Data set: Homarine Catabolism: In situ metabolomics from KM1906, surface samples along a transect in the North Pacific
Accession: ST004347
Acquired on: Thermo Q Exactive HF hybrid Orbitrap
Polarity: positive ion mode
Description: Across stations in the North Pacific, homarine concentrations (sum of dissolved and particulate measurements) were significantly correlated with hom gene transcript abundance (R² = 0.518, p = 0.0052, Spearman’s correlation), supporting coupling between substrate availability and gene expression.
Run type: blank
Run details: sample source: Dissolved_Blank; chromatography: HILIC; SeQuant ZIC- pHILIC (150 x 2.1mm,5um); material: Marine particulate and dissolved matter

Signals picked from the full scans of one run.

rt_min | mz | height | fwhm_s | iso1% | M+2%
0.06 | 214.089 | 2.0e8 | 4 | 10 | 4
0.06 | 158.027 | 1.8e7 | 4 | 6 | 4
0.06 | 141.000 | 5.4e6 | 4 | 7 | 5
0.06 | 95.050 | 4.1e6 | 4 | - | -
0.06 | 212.074 | 3.0e6 | 4 | 10 | -
0.06 | 77.039 | 1.5e6 | 4 | - | -
0.06 | 105.045 | 1.2e6 | 6 | - | -
0.06 | 219.047 | 6.8e5 | 6 | - | -
0.06 | 170.027 | 5.5e5 | 6 | - | -
0.06 | 83.086 | 3.5e5 | 6 | - | -
0.06 | 125.096 | 1.4e5 | 6 | - | -
0.06 | 84.045 | 1.3e5 | 6 | - | -
0.06 | 153.091 | 1.1e5 | 6 | - | -
0.07 | 231.116 | 1.9e7 | 4 | 11 | 4
0.07 | 228.069 | 1.5e6 | 4 | - | -
0.07 | 61.040 | 1.4e6 | 4 | - | -
0.07 | 60.045 | 1.2e6 | 3 | - | -
0.07 | 210.058 | 7.9e5 | 4 | - | -
0.07 | 102.092 | 6.6e5 | 4 | - | -
0.07 | 89.035 | 5.6e5 | 6 | - | -
0.07 | 230.085 | 5.1e5 | 5 | - | -
0.07 | 91.042 | 2.8e5 | 5 | - | -
0.07 | 226.054 | 2.3e5 | 6 | - | -
0.09 | 113.108 | 1.9e8 | 3 | - | -
0.09 | 74.097 | 1.3e8 | 3 | 4 | -
0.09 | 111.092 | 1.2e8 | 3 | - | -
0.09 | 139.123 | 7.0e7 | 3 | - | -
0.09 | 157.134 | 5.4e7 | 3 | - | -
0.09 | 96.081 | 4.2e7 | 3 | - | -
0.09 | 88.076 | 2.5e7 | 3 | 3 | -
0.09 | 132.102 | 2.1e7 | 3 | - | -
0.09 | 114.092 | 1.8e7 | 3 | - | -
0.09 | 116.107 | 1.4e7 | 3 | - | -
0.09 | 98.097 | 1.1e7 | 3 | - | -
0.09 | 100.112 | 8.2e6 | 3 | - | -
0.09 | 112.076 | 7.8e6 | 3 | 8 | -
0.09 | 70.066 | 7.0e6 | 3 | - | -
0.09 | 259.147 | 5.4e6 | 3 | 11 | 3
0.09 | 130.086 | 3.9e6 | 5 | - | -
0.09 | 87.092 | 3.4e6 | 6 | - | -
0.09 | 131.118 | 2.9e6 | 6 | - | -
0.09 | 97.076 | 2.6e6 | 3 | - | -
0.09 | 94.066 | 1.5e6 | 3 | - | -
0.09 | 140.107 | 1.5e6 | 3 | - | -
0.09 | 86.061 | 1.5e6 | 4 | - | -
0.09 | 85.077 | 1.3e6 | 6 | - | -
0.09 | 144.138 | 1.1e6 | 3 | - | -
0.09 | 90.092 | 9.8e5 | 3 | - | -
0.09 | 80.050 | 7.6e5 | 8 | - | -
0.09 | 86.097 | 6.5e5 | 3 | - | -
0.09 | 145.097 | 4.1e5 | 3 | - | -
0.09 | 227.364 | 3.4e5 | 6 | - | -
0.09 | 109.076 | 3.1e5 | 3 | - | -
0.09 | 136.022 | 2.3e5 | 15 | - | -
0.09 | 172.144 | 2.2e5 | 3 | - | -
0.09 | 84.081 | 2.1e5 | 5 | - | -
0.09 | 108.081 | 1.4e5 | 28 | - | -
0.09 | 73.078 | 1.4e5 | 4 | - | -
0.10 | 72.081 | 5.0e7 | 4 | 4 | -
0.10 | 128.954 | 1.1e6 | 5 | - | -
0.10 | 118.086 | 7.0e5 | 92 | - | -
0.10 | 99.092 | 6.0e5 | 4 | - | -
0.10 | 118.123 | 3.1e5 | 3 | - | -
0.10 | 400.888 | 9.9e4 | 6 | - | -
0.12 | 89.108 | 9.3e5 | 11 | - | -
0.12 | 62.982 | 1.9e5 | 5 | - | -
0.14 | 383.400 | 2.6e5 | 13 | 21 | -
0.15 | 339.264 | 4.0e5 | 86 | - | -
0.15 | 194.085 | 3.9e5 | 68 | 14 | -
0.15 | 324.077 | 3.8e5 | 15 | - | -
0.15 | 520.355 | 2.0e5 | 15 | - | -
0.15 | 369.135 | 1.3e5 | 25 | - | -
0.15 | 257.153 | 1.0e5 | 26 | - | -
0.23 | 88.113 | 1.5e5 | 36 | - | -
0.28 | 284.197 | 4.1e5 | 84 | - | -
0.29 | 296.046 | 4.0e6 | 84 | 5 | -
0.34 | 62.982 | 9.2e4 | 84 | - | -
0.42 | 114.111 | 3.8e5 | 8 | - | -
0.45 | 286.117 | 1.3e5 | 71 | - | -
0.50 | 269.035 | 3.6e5 | 84 | - | -
0.50 | 100.112 | 1.9e5 | 36 | - | -
0.53 | 341.104 | 7.8e5 | 84 | 8 | -
0.56 | 125.071 | 2.2e5 | 52 | - | -
0.65 | 131.118 | 5.0e5 | 60 | - | -
0.69 | 88.113 | 1.3e5 | 57 | - | -
0.73 | 100.076 | 3.0e5 | 21 | - | -
0.73 | 112.062 | 1.4e5 | 17 | - | -
0.83 | 95.024 | 1.3e5 | 80 | - | -
1.04 | 125.071 | 2.0e5 | 8 | - | -
1.08 | 265.003 | 2.1e5 | 85 | - | -
1.14 | 100.076 | 2.3e5 | 9 | - | -
1.18 | 100.112 | 1.4e5 | 17 | - | -
1.31 | 100.076 | 2.6e5 | 7 | - | -
1.31 | 112.062 | 1.1e5 | 17 | - | -
1.43 | 100.076 | 2.3e5 | 4 | - | -
1.43 | 391.284 | 1.9e5 | 37 | 28 | -
1.45 | 436.342 | 1.5e5 | 9 | 42 | -
1.50 | 364.196 | 1.4e5 | 7 | 21 | -
1.50 | 319.139 | 1.3e5 | 9 | 15 | -
1.51 | 460.269 | 2.4e5 | 11 | 27 | -
1.53 | 169.086 | 3.6e5 | 6 | 11 | -
1.53 | 432.238 | 2.3e5 | 11 | 28 | -
1.53 | 288.217 | 2.1e5 | 6 | 18 | -
1.53 | 415.211 | 1.6e5 | 11 | 23 | -
1.53 | 243.159 | 1.5e5 | 6 | 15 | -
1.53 | 264.144 | 1.5e5 | 6 | - | -
1.53 | 223.096 | 9.8e4 | 16 | - | -
1.54 | 246.149 | 1.9e5 | 9 | 25 | -
1.57 | 292.223 | 1.0e5 | 11 | - | -
1.59 | 236.113 | 1.6e6 | 8 | 9 | -
1.59 | 159.065 | 5.6e5 | 8 | 8 | -
1.59 | 367.094 | 2.6e5 | 11 | - | -
1.59 | 177.055 | 9.8e4 | 13 | - | -
1.61 | 124.087 | 6.3e5 | 95 | - | -
1.61 | 272.970 | 1.7e5 | 20 | - | -
1.61 | 269.175 | 1.4e5 | 7 | - | -
1.61 | 157.122 | 1.0e5 | 9 | - | -
1.61 | 209.153 | 9.8e4 | 16 | - | -
1.61 | 286.201 | 9.1e4 | 10 | - | -
1.62 | 259.147 | 1.5e6 | 16 | 16 | 5
1.62 | 195.138 | 2.0e5 | 10 | - | -
1.62 | 181.122 | 1.6e5 | 15 | - | -
1.62 | 171.138 | 1.2e5 | 10 | - | -
1.64 | 163.075 | 1.7e6 | 11 | 10 | -
1.64 | 239.128 | 1.4e6 | 9 | 14 | -
1.64 | 158.027 | 7.0e5 | 18 | - | -
1.64 | 284.186 | 4.2e5 | 14 | 17 | -
1.64 | 235.154 | 2.2e5 | 9 | 15 | -
1.64 | 252.180 | 1.9e5 | 7 | - | -
1.64 | 130.159 | 1.7e5 | 300 | - | -
1.64 | 100.112 | 1.5e5 | 62 | - | -
1.64 | 272.143 | 9.1e4 | 9 | - | -
1.64 | 213.148 | 9.1e4 | 10 | - | -
1.65 | 214.089 | 1.6e7 | 17 | 11 | 4
1.65 | 231.116 | 2.1e6 | 16 | 12 | 5
1.65 | 255.159 | 6.6e5 | 7 | 14 | -
1.65 | 272.185 | 5.5e5 | 7 | 19 | -
1.65 | 183.078 | 2.9e5 | 8 | - | -
1.65 | 101.060 | 2.8e5 | 13 | - | -
1.65 | 191.164 | 2.0e5 | 10 | - | -
1.65 | 98.985 | 1.6e5 | 8 | - | -
1.65 | 185.117 | 1.3e5 | 8 | - | -
1.65 | 230.175 | 1.3e5 | 10 | - | -
1.67 | 300.217 | 7.6e5 | 8 | 15 | -
1.67 | 158.154 | 3.8e5 | 11 | 9 | -
1.67 | 245.095 | 3.2e5 | 9 | 13 | -
1.67 | 202.144 | 1.9e5 | 8 | - | -
1.67 | 192.138 | 1.4e5 | 11 | - | -
1.67 | 309.227 | 1.3e5 | 9 | - | -
1.67 | 280.212 | 1.1e5 | 11 | - | -
1.67 | 237.091 | 1.0e5 | 7 | - | -
1.68 | 199.180 | 4.0e6 | 10 | 12 | -
1.68 | 228.069 | 1.1e6 | 9 | 11 | -
1.68 | 207.159 | 5.9e5 | 8 | 11 | -
1.68 | 224.186 | 3.5e5 | 7 | - | -
1.68 | 123.081 | 1.0e5 | 24 | - | -
1.70 | 273.127 | 5.4e5 | 8 | 14 | -
1.70 | 234.133 | 3.5e5 | 8 | - | -
1.70 | 250.051 | 1.2e5 | 9 | - | -
1.70 | 171.102 | 1.1e5 | 7 | - | -
1.70 | 252.217 | 1.0e5 | 8 | - | -
1.70 | 183.138 | 9.9e4 | 12 | - | -
1.71 | 251.185 | 1.3e6 | 8 | 11 | 4
1.71 | 217.107 | 9.3e5 | 8 | 12 | -
1.71 | 105.034 | 7.4e5 | 10 | 9 | -
1.71 | 144.138 | 2.9e5 | 7 | - | -
1.71 | 95.050 | 2.6e5 | 15 | - | -
1.71 | 173.081 | 2.1e5 | 8 | - | -
1.71 | 296.243 | 1.2e5 | 7 | - | -
1.71 | 188.128 | 1.1e5 | 9 | - | -
1.71 | 111.044 | 9.0e4 | 7 | - | -
1.73 | 163.133 | 2.3e7 | 6 | 9 | 1
1.73 | 180.159 | 7.4e6 | 6 | 9 | -
1.73 | 118.065 | 5.9e6 | 16 | - | -
1.73 | 149.060 | 3.3e6 | 7 | 9 | -
1.73 | 107.071 | 2.1e6 | 6 | 4 | -
1.73 | 211.096 | 1.3e6 | 8 | 9 | -
1.73 | 89.060 | 8.2e5 | 7 | 7 | 19
1.73 | 130.086 | 5.0e5 | 8 | - | -
1.73 | 256.154 | 3.8e5 | 12 | 18 | -
1.73 | 115.076 | 1.5e5 | 15 | - | -
1.73 | 83.086 | 1.4e5 | 7 | - | -
1.73 | 148.097 | 1.1e5 | 7 | - | -
1.73 | 288.137 | 1.1e5 | 9 | - | -
1.73 | 268.212 | 1.1e5 | 8 | - | -
1.74 | 208.191 | 6.7e5 | 7 | 14 | -
1.74 | 228.123 | 3.0e5 | 8 | - | -
1.74 | 101.096 | 1.5e5 | 7 | - | -
1.74 | 169.122 | 1.5e5 | 14 | - | -
1.74 | 262.165 | 1.2e5 | 13 | - | -
1.76 | 191.128 | 2.5e5 | 8 | - | -
1.76 | 208.154 | 2.3e5 | 7 | - | -
1.76 | 210.058 | 2.1e5 | 9 | - | -
1.76 | 274.201 | 1.1e5 | 16 | - | -
1.77 | 252.066 | 6.8e5 | 8 | 10 | -
1.77 | 119.069 | 5.3e5 | 16 | - | -
1.77 | 213.160 | 4.1e5 | 9 | - | -
1.77 | 204.102 | 3.7e5 | 8 | 14 | -
1.77 | 188.107 | 1.1e5 | 9 | - | -
1.77 | 91.042 | 1.1e5 | 13 | - | -
1.77 | 97.065 | 1.1e5 | 25 | - | -
1.79 | 171.149 | 1.8e7 | 8 | 9 | -
1.79 | 230.084 | 4.1e6 | 7 | 12 | 5
1.79 | 212.074 | 1.6e6 | 8 | 12 | -
1.79 | 170.027 | 9.4e5 | 9 | 7 | -
1.79 | 141.000 | 7.0e5 | 16 | - | -
1.79 | 73.065 | 4.2e5 | 8 | - | -
1.79 | 183.102 | 3.1e5 | 8 | 16 | -
1.79 | 247.111 | 2.5e5 | 9 | - | -
1.79 | 94.066 | 2.0e5 | 36 | - | -
1.79 | 109.101 | 1.7e5 | 37 | - | -
1.79 | 89.071 | 1.4e5 | 10 | - | -
1.79 | 166.144 | 1.4e5 | 7 | - | -
1.79 | 218.139 | 1.3e5 | 8 | - | -
1.79 | 130.123 | 1.2e5 | 7 | - | -
1.79 | 237.196 | 1.2e5 | 9 | - | -
1.79 | 333.148 | 1.2e5 | 7 | - | -
1.79 | 107.086 | 1.1e5 | 30 | - | -
1.79 | 303.173 | 1.1e5 | 9 | - | -
1.79 | 481.144 | 9.8e4 | 5 | - | -
1.79 | 131.107 | 9.3e4 | 10 | - | -
1.80 | 196.170 | 1.7e7 | 10 | 13 | -
1.80 | 198.185 | 6.6e6 | 11 | 14 | 1
1.80 | 275.142 | 4.6e6 | 8 | 13 | 5
1.80 | 149.117 | 5.8e5 | 6 | - | -
1.80 | 246.170 | 2.3e5 | 9 | - | -
1.80 | 179.064 | 1.9e5 | 10 | - | -
1.80 | 155.107 | 1.7e5 | 11 | - | -
1.80 | 237.170 | 1.6e5 | 8 | - | -
1.80 | 179.128 | 1.6e5 | 7 | - | -
1.80 | 172.133 | 1.6e5 | 24 | - | -
1.80 | 172.146 | 1.5e5 | 7 | - | -
1.80 | 123.117 | 1.5e5 | 18 | - | -
1.80 | 146.118 | 1.3e5 | 8 | - | -
1.80 | 432.280 | 1.1e5 | 10 | - | -
1.82 | 194.154 | 2.0e6 | 9 | - | -
1.82 | 225.196 | 6.4e5 | 17 | 17 | -
1.82 | 241.227 | 2.8e5 | 9 | - | -
1.82 | 379.332 | 2.8e5 | 8 | 33 | -
1.82 | 95.024 | 1.4e5 | 112 | - | -
1.82 | 150.091 | 9.3e4 | 8 | - | -
1.82 | 154.122 | 9.2e4 | 10 | - | -
1.83 | 117.091 | 2.2e5 | 8 | - | -
1.83 | 381.348 | 1.4e5 | 6 | - | -
1.83 | 228.196 | 1.2e5 | 26 | - | -
1.85 | 184.169 | 6.9e7 | 10 | 12 | 1
1.85 | 193.143 | 1.7e6 | 7 | 9 | -
1.85 | 367.332 | 8.3e5 | 7 | 25 | 4
1.85 | 210.170 | 8.1e5 | 8 | 13 | 41
1.85 | 142.123 | 6.7e5 | 7 | - | -
1.85 | 238.201 | 4.3e5 | 7 | 10 | -
1.85 | 229.227 | 3.9e5 | 10 | - | -
1.85 | 156.138 | 2.7e5 | 12 | - | -
1.85 | 111.081 | 1.3e5 | 8 | - | -
1.85 | 141.091 | 1.2e5 | 10 | - | -
1.85 | 158.096 | 1.1e5 | 11 | - | -
1.85 | 229.191 | 1.1e5 | 8 | - | -
1.85 | 242.223 | 9.6e4 | 11 | - | -
1.85 | 139.075 | 9.3e4 | 9 | - | -
1.86 | 195.157 | 2.4e5 | 11 | - | -
1.86 | 153.091 | 2.0e5 | 19 | - | -
1.86 | 134.090 | 1.2e5 | 14 | - | -
1.86 | 216.159 | 1.0e5 | 18 | - | -
1.86 | 81.045 | 9.9e4 | 433 | - | -
1.86 | 136.076 | 9.2e4 | 9 | - | -
1.88 | 135.102 | 1.0e6 | 6 | 6 | -
1.88 | 182.139 | 2.1e5 | 5 | - | -
1.88 | 152.128 | 1.7e5 | 5 | - | -
1.88 | 388.254 | 1.6e5 | 10 | - | -
1.88 | 128.954 | 1.4e5 | 14 | - | -
1.88 | 139.112 | 1.3e5 | 14 | - | -
1.88 | 162.091 | 1.2e5 | 12 | - | -
1.88 | 223.154 | 1.1e5 | 8 | - | -
1.88 | 347.243 | 1.1e5 | 11 | - | -
1.89 | 165.112 | 3.3e5 | 6 | - | -
1.89 | 286.157 | 1.9e5 | 12 | - | -
1.89 | 172.076 | 1.7e5 | 8 | - | -
1.89 | 195.092 | 1.7e5 | 11 | - | -
1.91 | 157.134 | 1.3e6 | 11 | 10 | -
1.91 | 124.087 | 6.1e5 | 14 | - | -
1.91 | 344.228 | 2.3e5 | 7 | - | -
1.91 | 198.149 | 1.5e5 | 21 | - | -
1.91 | 121.101 | 1.0e5 | 17 | - | -
1.91 | 156.081 | 9.8e4 | 10 | - | -
1.91 | 159.113 | 9.4e4 | 6 | - | -
1.92 | 170.117 | 1.6e5 | 13 | - | -
1.92 | 128.107 | 1.2e5 | 10 | - | -
1.92 | 144.081 | 9.3e4 | 8 | - | -
1.94 | 244.191 | 2.5e5 | 9 | 19 | -
1.95 | 166.086 | 1.9e6 | 7 | 9 | -
1.95 | 226.180 | 2.9e5 | 8 | 12 | -
1.95 | 289.248 | 1.7e5 | 9 | 19 | -
1.95 | 126.091 | 1.2e5 | 9 | - | -
1.97 | 154.086 | 1.9e5 | 9 | - | -
1.97 | 300.201 | 1.8e5 | 8 | - | -
1.97 | 276.065 | 1.3e5 | 16 | - | -
1.97 | 125.096 | 1.1e5 | 14 | - | -
1.98 | 196.154 | 2.2e5 | 6 | - | -
1.98 | 143.107 | 1.9e5 | 7 | - | -
1.98 | 148.076 | 1.2e5 | 10 | - | -
1.98 | 121.086 | 1.0e5 | 5 | - | -
2.00 | 190.050 | 1.3e6 | 6 | 10 | -
2.00 | 234.077 | 2.7e5 | 116 | - | -
2.00 | 172.039 | 2.5e5 | 5 | 11 | -
2.00 | 224.186 | 1.1e5 | 6 | - | -
2.01 | 179.128 | 7.4e5 | 7 | 12 | -
2.01 | 250.086 | 4.9e5 | 10 | 20 | -
2.01 | 167.107 | 4.2e5 | 11 | 12 | -
2.01 | 185.117 | 2.5e5 | 12 | 15 | -
2.01 | 151.091 | 1.1e5 | 8 | - | -
2.01 | 149.096 | 9.2e4 | 9 | - | -
2.03 | 248.186 | 2.9e5 | 10 | 15 | -
2.04 | 239.149 | 3.4e5 | 6 | 11 | -
2.04 | 207.092 | 3.2e5 | 13 | - | -
2.04 | 256.175 | 1.8e5 | 6 | - | -
2.06 | 100.076 | 1.2e6 | 6 | 6 | -
2.06 | 138.091 | 2.3e5 | 10 | 11 | -
2.06 | 302.196 | 9.4e4 | 8 | - | -
2.07 | 289.121 | 2.8e5 | 6 | 11 | -
2.07 | 219.057 | 1.1e5 | 6 | - | -
2.09 | 152.128 | 7.1e5 | 6 | 6 | -
2.09 | 135.102 | 5.4e5 | 6 | - | -
2.09 | 117.091 | 2.0e5 | 6 | - | -
2.09 | 536.210 | 1.4e5 | 5 | - | -
2.09 | 291.137 | 1.2e5 | 6 | - | -
2.10 | 117.102 | 1.6e5 | 7 | - | -
2.10 | 264.065 | 1.4e5 | 17 | - | -
2.10 | 266.081 | 1.3e5 | 9 | - | -
2.12 | 114.092 | 2.3e7 | 6 | 7 | -
2.12 | 155.118 | 1.8e5 | 6 | - | -
2.12 | 244.985 | 1.0e5 | 10 | - | -
2.12 | 182.139 | 1.0e5 | 6 | - | -
2.14 | 195.123 | 2.0e6 | 6 | 9 | -
2.14 | 212.149 | 4.1e5 | 6 | - | -
2.14 | 268.061 | 1.1e5 | 11 | - | -
2.14 | 240.181 | 1.0e5 | 6 | - | -
2.14 | 160.133 | 9.7e4 | 7 | - | -
2.15 | 157.076 | 4.3e5 | 8 | 11 | -
2.15 | 160.076 | 2.4e5 | 12 | - | -
2.15 | 143.118 | 1.2e5 | 7 | - | -
2.17 | 181.076 | 2.4e5 | 11 | 14 | -
2.17 | 234.170 | 1.1e5 | 9 | - | -
2.17 | 134.060 | 9.8e4 | 6 | - | -
2.18 | 200.164 | 7.3e5 | 13 | 11 | -
2.18 | 135.097 | 4.4e5 | 6 | 19 | -
2.18 | 154.050 | 1.7e5 | 6 | - | -
2.20 | 182.154 | 6.9e5 | 8 | 12 | -
2.21 | 131.060 | 1.5e5 | 6 | - | -
2.23 | 146.060 | 2.9e6 | 5 | 9 | -
2.23 | 224.071 | 9.6e5 | 8 | 14 | -
2.23 | 239.081 | 6.1e5 | 10 | 16 | -
2.23 | 227.175 | 4.2e5 | 5 | 16 | -
2.23 | 198.055 | 3.5e5 | 5 | 13 | -
2.23 | 202.180 | 3.3e5 | 6 | 12 | -
2.23 | 172.076 | 3.0e5 | 5 | 21 | -
2.23 | 206.081 | 2.3e5 | 5 | - | -
2.23 | 251.082 | 2.1e5 | 9 | 21 | -
2.23 | 124.076 | 1.3e5 | 9 | - | -
2.24 | 200.071 | 1.6e6 | 4 | 13 | -
2.24 | 214.050 | 8.4e5 | 4 | 12 | -
2.24 | 226.050 | 6.6e5 | 5 | 16 | -
2.24 | 190.050 | 5.3e5 | 4 | - | -
2.24 | 223.086 | 4.5e5 | 6 | 15 | -
2.24 | 225.066 | 3.4e5 | 7 | - | -
2.24 | 271.957 | 3.1e5 | 6 | - | -
2.24 | 131.118 | 3.1e5 | 13 | - | -
2.24 | 198.149 | 3.0e5 | 4 | - | -
2.24 | 196.154 | 2.6e5 | 3 | - | -
2.24 | 187.144 | 2.5e5 | 4 | - | -
2.24 | 95.086 | 2.2e5 | 6 | - | -
2.24 | 216.159 | 2.1e5 | 4 | - | -
2.24 | 158.118 | 2.0e5 | 11 | - | -
2.24 | 216.066 | 1.9e5 | 4 | - | -
2.24 | 171.055 | 1.9e5 | 7 | - | -
2.24 | 213.066 | 1.8e5 | 6 | - | -
2.24 | 261.217 | 1.7e5 | 5 | - | -
2.24 | 161.071 | 1.5e5 | 7 | - | -
2.24 | 242.045 | 1.4e5 | 5 | - | -
2.24 | 172.039 | 1.3e5 | 5 | - | -
2.24 | 262.165 | 1.1e5 | 5 | - | -
2.24 | 123.081 | 1.1e5 | 5 | - | -
2.24 | 265.061 | 1.1e5 | 5 | - | -
2.24 | 202.050 | 9.8e4 | 5 | - | -
2.24 | 116.017 | 9.8e4 | 4 | - | -
2.24 | 141.091 | 9.8e4 | 6 | - | -
2.24 | 137.071 | 9.8e4 | 6 | - | -
2.24 | 215.081 | 9.6e4 | 4 | - | -
2.26 | 174.055 | 3.9e7 | 4 | 11 | -
2.26 | 247.166 | 4.5e6 | 5 | 14 | -
2.26 | 151.096 | 3.4e6 | 4 | 7 | -
2.26 | 124.087 | 2.3e6 | 5 | 6 | -
2.26 | 168.123 | 2.1e6 | 4 | 6 | 10
2.26 | 188.071 | 1.8e6 | 5 | 12 | -
2.26 | 239.139 | 1.3e6 | 5 | 12 | -
2.26 | 88.040 | 1.2e6 | 5 | - | -
2.26 | 150.076 | 1.1e6 | 4 | - | -
2.26 | 284.197 | 8.0e5 | 5 | 17 | -
2.26 | 201.066 | 5.6e5 | 4 | - | -
2.26 | 197.071 | 4.9e5 | 22 | 12 | -
2.26 | 173.071 | 4.1e5 | 6 | - | -
